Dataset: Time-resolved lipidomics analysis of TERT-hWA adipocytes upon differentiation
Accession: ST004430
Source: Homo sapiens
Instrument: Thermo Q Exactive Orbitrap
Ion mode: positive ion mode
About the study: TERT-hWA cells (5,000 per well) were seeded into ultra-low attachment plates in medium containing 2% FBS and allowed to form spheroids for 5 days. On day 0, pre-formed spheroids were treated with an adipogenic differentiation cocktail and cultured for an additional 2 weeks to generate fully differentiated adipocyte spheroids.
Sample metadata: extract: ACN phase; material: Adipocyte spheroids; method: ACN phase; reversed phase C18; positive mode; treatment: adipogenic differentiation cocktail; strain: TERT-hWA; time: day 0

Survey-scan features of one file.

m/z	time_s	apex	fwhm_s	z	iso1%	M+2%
562.5205	1639	8.5e4	449	-	-	-
374.3269	1639	7.7e4	359	-	-	-
555.1771	1639	6.2e4	135	-	-	-
391.3111	1639	6.1e4	333	-	-	-
334.2951	1639	6.1e4	195	-	-	-
305.1720	1639	5.5e4	40	-	-	-
314.1963	1641	1.4e5	709	-	-	-
395.3565	1641	1.3e5	951	-	-	-
290.1601	1641	1.1e5	579	-	-	-
285.9648	1641	1.1e5	457	-	-	-
448.3509	1641	8.7e4	452	-	-	-
400.8280	1641	8.1e4	738	-	-	-
321.2406	1641	8.0e4	703	-	-	-
257.1748	1641	7.5e4	280	-	-	-
286.1653	1641	6.3e4	45	-	-	-
278.1602	1641	6.0e4	29	-	-	-
257.2113	1641	5.8e4	77	-	-	-
279.1941	1641	5.6e4	100	-	-	-
290.2772	1641	4.8e4	18	-	-	-
256.2637	1644	1.3e5	725	-	-	-
384.3473	1644	6.1e4	69	-	-	-
367.2101	1644	5.8e4	82	-	-	-
307.3041	1647	5.9e4	79	-	-	-
391.2638	1647	5.6e4	19	-	-	-
389.1123	1647	5.2e4	34	-	-	-
284.2222	1647	5.1e4	56	-	-	-
352.3062	1649	1.3e5	1140	-	-	-
351.1781	1649	7.4e4	351	-	-	-
319.2845	1649	6.3e4	314	-	-	-
334.8372	1649	6.2e4	77	-	-	-
583.8795	1649	5.4e4	18	-	-	-
293.1362	1654	8.4e4	812	-	-	-
344.2068	1654	5.0e4	19	-	-	-
265.1801	1657	1.2e5	592	-	-	-
665.4612	1657	8.1e4	552	-	-	-
279.1802	1657	7.3e4	293	-	-	-
336.2383	1657	5.5e4	106	-	-	-
341.0939	1660	7.0e4	439	-	-	-
594.6024	1660	6.3e4	119	-	-	-
400.8846	1660	5.9e4	114	-	-	-
363.3110	1660	5.5e4	53	-	-	-
291.1568	1660	5.3e4	16	-	-	-
347.8904	1662	9.8e4	185	-	-	-
320.8715	1662	9.5e4	272	-	-	-
495.8344	1662	7.2e4	619	-	-	-
322.8686	1662	6.9e4	182	-	-	-
405.2641	1662	6.5e4	82	-	-	-
286.2744	1662	5.8e4	34	-	-	-
659.5142	1662	5.3e4	24	-	-	-
538.8005	1662	5.0e4	26	-	-	-
411.1727	1665	1.4e5	491	-	-	-
332.0058	1665	1.0e5	645	-	-	-
513.4198	1665	9.8e4	887	-	-	-
264.9101	1665	8.0e4	235	-	-	-
278.2693	1665	7.9e4	1033	-	-	-
360.2376	1665	4.6e4	18	-	-	-
316.1754	1668	8.7e4	703	-	-	-
386.9190	1668	7.6e4	187	-	-	-
311.2206	1670	8.1e4	775	-	-	-
285.2426	1670	8.0e4	621	-	-	-
276.1808	1670	7.9e4	696	-	-	-
301.9883	1670	6.6e4	338	-	-	-
305.1720	1670	5.6e4	18	-	-	-
389.2689	1670	5.5e4	18	-	-	-
385.2212	1670	4.5e4	21	-	-	-
327.1784	1673	1.1e5	730	-	-	-
380.2283	1673	7.2e4	288	-	-	-
391.2582	1673	6.6e4	579	-	-	-
585.4770	1673	6.5e4	71	-	-	-
493.4452	1673	6.4e4	111	-	-	-
470.8124	1673	6.3e4	516	-	-	-
601.4720	1673	6.0e4	90	-	-	-
468.8725	1673	5.6e4	26	-	-	-
616.8162	1673	5.1e4	32	-	-	-
391.3058	1673	5.1e4	34	-	-	-
289.9318	1676	1.4e5	296	-	-	-
269.1749	1676	1.2e5	738	-	-	-
293.2100	1676	8.2e4	794	-	-	-
362.2274	1676	7.5e4	98	-	-	-
430.1261	1676	5.0e4	45	-	-	-
374.0637	1676	4.5e4	21	-	-	-
313.2739	1678	1.1e5	658	-	-	-
376.2333	1678	9.3e4	802	-	-	-
305.2454	1678	6.2e4	29	-	-	-
672.5261	1678	6.1e4	140	-	-	-
332.8402	1678	5.6e4	34	-	-	-
365.1936	1678	4.9e4	48	-	-	-
369.2974	1678	4.7e4	16	-	-	-
360.2015	1678	4.5e4	24	-	-	-
320.2070	1681	1.1e5	605	-	-	-
363.2311	1681	7.2e4	19	-	-	-
402.3581	1681	5.3e4	29	-	-	-
291.1941	1681	5.1e4	47	-	-	-
256.1625	1681	4.9e4	19	-	-	-
334.1862	1684	1.5e5	587	-	-	-
527.4356	1684	1.4e5	964	-	-	-
262.1653	1684	1.2e5	1007	-	-	-
470.2463	1684	1.0e5	595	-	-	-
364.2335	1684	9.1e4	685	-	-	-
626.2124	1684	7.5e4	452	-	-	-
